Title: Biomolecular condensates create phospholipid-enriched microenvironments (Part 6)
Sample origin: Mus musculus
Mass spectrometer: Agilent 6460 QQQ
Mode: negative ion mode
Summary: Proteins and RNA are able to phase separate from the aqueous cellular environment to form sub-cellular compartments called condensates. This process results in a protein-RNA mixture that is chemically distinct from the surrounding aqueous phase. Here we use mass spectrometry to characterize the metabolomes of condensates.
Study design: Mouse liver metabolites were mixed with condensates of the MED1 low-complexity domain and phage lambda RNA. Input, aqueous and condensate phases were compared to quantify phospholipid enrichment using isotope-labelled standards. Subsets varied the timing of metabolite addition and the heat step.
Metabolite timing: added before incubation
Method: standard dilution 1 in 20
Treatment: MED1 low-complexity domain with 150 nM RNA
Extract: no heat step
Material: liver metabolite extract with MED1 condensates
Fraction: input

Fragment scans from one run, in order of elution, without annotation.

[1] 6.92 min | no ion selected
241.200,100.0

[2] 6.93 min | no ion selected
241.000,100.0

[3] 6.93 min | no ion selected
255.200,100.0

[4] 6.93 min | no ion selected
255.200,100.0

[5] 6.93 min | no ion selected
255.200,100.0

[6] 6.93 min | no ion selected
255.200,100.0

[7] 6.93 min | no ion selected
288.290,100.0

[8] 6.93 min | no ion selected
241.200,100.0

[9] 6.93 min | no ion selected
241.000,100.0

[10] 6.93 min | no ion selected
255.200,100.0

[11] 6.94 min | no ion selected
255.200,100.0

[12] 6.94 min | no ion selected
255.200,100.0

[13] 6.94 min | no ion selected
255.200,100.0

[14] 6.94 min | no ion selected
288.290,100.0

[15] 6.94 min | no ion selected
241.200,100.0

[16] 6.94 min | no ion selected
241.000,100.0

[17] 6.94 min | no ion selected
255.200,100.0

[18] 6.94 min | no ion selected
255.200,100.0

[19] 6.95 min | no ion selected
255.200,100.0

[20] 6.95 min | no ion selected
255.200,100.0

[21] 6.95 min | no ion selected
288.290,100.0

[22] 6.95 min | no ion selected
241.200,100.0

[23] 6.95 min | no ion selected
241.000,100.0

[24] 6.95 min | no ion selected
255.200,100.0

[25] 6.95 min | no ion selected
255.200,100.0

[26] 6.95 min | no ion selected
255.200,100.0

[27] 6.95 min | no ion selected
255.200,100.0

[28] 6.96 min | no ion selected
288.290,100.0

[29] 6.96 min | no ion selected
241.200,100.0

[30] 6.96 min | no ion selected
241.000,100.0

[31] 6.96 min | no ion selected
255.200,100.0

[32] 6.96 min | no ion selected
255.200,100.0

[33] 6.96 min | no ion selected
255.200,100.0

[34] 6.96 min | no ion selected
255.200,100.0

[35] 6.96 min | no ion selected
288.290,100.0

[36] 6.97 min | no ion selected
241.200,100.0

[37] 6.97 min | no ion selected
241.000,100.0

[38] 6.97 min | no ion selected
255.200,100.0

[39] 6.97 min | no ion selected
255.200,100.0

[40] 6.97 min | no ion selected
255.200,100.0

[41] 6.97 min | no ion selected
255.200,100.0

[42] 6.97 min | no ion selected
288.290,100.0

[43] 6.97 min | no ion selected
241.200,100.0

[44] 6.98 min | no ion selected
241.000,100.0

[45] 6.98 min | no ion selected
255.200,100.0

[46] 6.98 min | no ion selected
255.200,100.0

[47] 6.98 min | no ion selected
255.200,100.0

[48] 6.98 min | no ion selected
255.200,100.0

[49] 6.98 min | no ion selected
288.290,100.0

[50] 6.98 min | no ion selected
241.200,100.0

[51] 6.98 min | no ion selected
241.000,100.0

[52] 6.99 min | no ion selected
255.200,100.0

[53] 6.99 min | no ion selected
255.200,100.0

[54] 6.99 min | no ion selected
255.200,100.0

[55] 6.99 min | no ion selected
255.200,100.0

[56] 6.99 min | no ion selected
288.290,100.0

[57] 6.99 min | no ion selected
241.200,100.0

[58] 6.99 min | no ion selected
241.000,100.0

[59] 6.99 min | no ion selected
255.200,100.0

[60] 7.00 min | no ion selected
255.200,100.0

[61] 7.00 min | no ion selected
255.200,100.0

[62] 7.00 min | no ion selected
255.200,100.0

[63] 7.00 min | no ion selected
288.290,100.0

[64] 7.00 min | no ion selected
241.200,100.0

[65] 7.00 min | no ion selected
241.000,100.0

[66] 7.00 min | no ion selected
255.200,100.0

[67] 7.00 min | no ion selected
255.200,100.0

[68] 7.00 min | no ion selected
255.200,100.0

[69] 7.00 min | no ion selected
255.200,100.0

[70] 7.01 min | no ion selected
288.290,100.0

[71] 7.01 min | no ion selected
241.200,100.0

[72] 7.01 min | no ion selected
241.000,100.0

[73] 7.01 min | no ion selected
255.200,100.0

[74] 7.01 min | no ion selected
255.200,100.0

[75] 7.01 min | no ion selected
255.200,100.0

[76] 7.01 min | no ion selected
255.200,100.0

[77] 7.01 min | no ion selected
288.290,100.0

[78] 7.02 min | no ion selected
241.200,100.0

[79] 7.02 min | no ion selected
241.000,100.0

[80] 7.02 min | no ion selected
255.200,100.0

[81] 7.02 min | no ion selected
255.200,100.0

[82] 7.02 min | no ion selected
255.200,100.0

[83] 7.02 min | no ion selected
255.200,100.0

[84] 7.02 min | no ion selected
288.290,100.0

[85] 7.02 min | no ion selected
241.200,100.0

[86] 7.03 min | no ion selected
241.000,100.0

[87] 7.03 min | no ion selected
255.200,100.0

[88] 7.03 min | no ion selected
255.200,100.0

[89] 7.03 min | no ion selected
255.200,100.0

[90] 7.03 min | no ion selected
255.200,100.0

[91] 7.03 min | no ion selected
288.290,100.0
